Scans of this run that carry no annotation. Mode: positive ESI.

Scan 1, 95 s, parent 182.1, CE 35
136.0 [226], 164.8 [999], 181.9 [23]

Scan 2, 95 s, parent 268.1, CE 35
135.9 [999]

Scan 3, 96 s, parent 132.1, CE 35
85.8 [999], 131.9 [73]

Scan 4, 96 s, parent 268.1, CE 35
135.9 [999]

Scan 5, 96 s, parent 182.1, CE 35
135.9 [232], 164.9 [999], 181.9 [29]

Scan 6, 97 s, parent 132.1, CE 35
85.8 [999], 132.0 [64]

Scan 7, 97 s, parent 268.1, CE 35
135.8 [999]

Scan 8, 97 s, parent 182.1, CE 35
135.9 [174], 164.9 [999]

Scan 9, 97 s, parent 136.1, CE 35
118.9 [24], 135.9 [999]

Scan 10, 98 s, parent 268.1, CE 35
135.9 [999]

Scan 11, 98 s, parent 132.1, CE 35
85.9 [999], 131.9 [71]

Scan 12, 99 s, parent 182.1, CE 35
135.9 [225], 164.9 [999], 182.0 [29]

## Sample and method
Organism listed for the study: Solanum lycopersicum
Acquired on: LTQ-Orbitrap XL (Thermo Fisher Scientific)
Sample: dev stage: stage 2 fruit; isolate: KTP001; organism: Solanum lycopersicum; tissue: fruit
Title: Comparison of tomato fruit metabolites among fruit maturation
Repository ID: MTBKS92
